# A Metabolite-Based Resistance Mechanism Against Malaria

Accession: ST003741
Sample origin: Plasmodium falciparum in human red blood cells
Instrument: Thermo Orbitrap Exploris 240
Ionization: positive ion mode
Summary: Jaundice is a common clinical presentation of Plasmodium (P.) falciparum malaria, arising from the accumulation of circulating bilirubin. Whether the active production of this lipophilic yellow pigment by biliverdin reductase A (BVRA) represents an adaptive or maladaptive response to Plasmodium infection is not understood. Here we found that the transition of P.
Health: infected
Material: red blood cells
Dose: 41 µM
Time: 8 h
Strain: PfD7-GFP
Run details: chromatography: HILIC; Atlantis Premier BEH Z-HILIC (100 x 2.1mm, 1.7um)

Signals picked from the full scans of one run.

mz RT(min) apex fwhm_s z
841.944 17.03 1.3e5 19 -
885.522 17.03 1.2e5 13 -
897.700 17.03 1.1e5 6 -
847.941 17.03 1.1e5 10 2
793.892 17.03 1.0e5 11 -
688.547 17.03 9.7e4 6 -
889.176 17.03 9.1e4 8 -
130.086 17.03 5.8e4 6 -
797.528 17.05 2.4e5 23 -
758.551 17.05 2.2e5 4 -
798.789 17.05 1.8e5 15 -
889.940 17.05 1.8e5 11 -
714.726 17.05 1.6e5 34 -
837.223 17.05 8.5e4 6 -
840.665 17.06 2.4e5 10 -
759.151 17.06 2.2e5 23 -
891.705 17.06 1.8e5 7 -
894.289 17.06 1.8e5 23 -
857.067 17.06 1.5e5 39 -
887.467 17.06 1.5e5 5 -
846.774 17.06 1.3e5 9 3
838.274 17.06 1.3e5 13 -
896.467 17.06 1.2e5 6 -
721.049 17.06 1.2e5 9 -
839.776 17.06 1.1e5 11 -
838.664 17.06 1.1e5 6 3
794.314 17.06 1.0e5 16 -
846.830 17.08 2.7e5 6 -
889.763 17.08 2.4e5 8 -
805.688 17.08 2.3e5 6 -
894.172 17.08 1.9e5 24 -
844.164 17.08 1.8e5 39 -
794.842 17.08 1.7e5 25 -
891.409 17.08 1.5e5 29 -
892.528 17.08 1.3e5 14 -
754.948 17.08 1.2e5 4 -
887.527 17.08 1.0e5 17 -
759.852 17.08 9.8e4 6 -
800.682 17.08 9.2e4 16 -
846.554 17.08 8.5e4 8 -
88.568 17.08 7.9e4 13 -
889.232 17.08 7.2e4 12 -
779.700 17.09 3.5e5 25 -
723.192 17.09 2.3e5 6 -
837.888 17.09 1.6e5 7 -
892.821 17.09 1.6e5 7 -
794.209 17.09 1.2e5 25 -
793.208 17.09 1.1e5 6 -
851.662 17.09 1.1e5 13 -
839.831 17.09 1.1e5 13 -
801.259 17.09 9.3e4 17 -
882.354 17.09 8.1e4 12 -
845.551 17.09 6.4e4 4 -
64.016 17.11 2.7e5 48 -
891.236 17.11 2.4e5 16 -
841.888 17.11 2.2e5 18 -
896.525 17.11 2.0e5 6 -
840.221 17.11 1.9e5 31 3
794.683 17.11 1.8e5 21 -
882.409 17.11 1.6e5 11 -
839.610 17.11 1.5e5 24 -
891.294 17.11 1.4e5 17 -
892.879 17.11 1.1e5 7 -
93.482 17.11 9.1e4 31 -
93.488 17.11 7.7e4 30 -
893.176 17.12 4.6e5 18 -
840.443 17.12 3.8e5 6 -
796.052 17.12 2.3e5 19 -
796.368 17.12 2.0e5 26 -
890.175 17.12 1.4e5 6 -
890.058 17.12 1.3e5 33 -
838.609 17.12 1.2e5 20 -
757.751 17.12 9.6e4 8 -
756.599 17.12 9.1e4 8 -
795.894 17.12 7.9e4 12 -
721.144 17.14 3.1e5 10 3
798.738 17.14 2.3e5 6 -
888.056 17.14 1.7e5 30 -
797.790 17.14 1.6e5 12 -
758.601 17.14 1.5e5 27 -
758.300 17.14 1.5e5 6 -
837.107 17.14 1.2e5 7 -
848.275 17.14 9.7e4 7 -
882.578 17.14 9.3e4 6 -
805.633 17.14 8.6e4 8 -
796.316 17.15 3.3e5 7 -
721.287 17.15 3.2e5 13 -
838.831 17.15 2.7e5 9 -
844.441 17.15 2.5e5 9 -
844.663 17.15 2.5e5 11 -
802.471 17.15 2.1e5 8 -
756.250 17.15 1.8e5 8 -
850.335 17.15 1.7e5 7 -
793.945 17.15 1.7e5 15 1
844.275 17.15 1.6e5 18 3
891.586 17.15 1.4e5 5 -
756.500 17.15 1.4e5 32 -
885.688 17.15 1.4e5 8 -
896.290 17.15 1.4e5 11 -
892.763 17.15 1.3e5 13 -
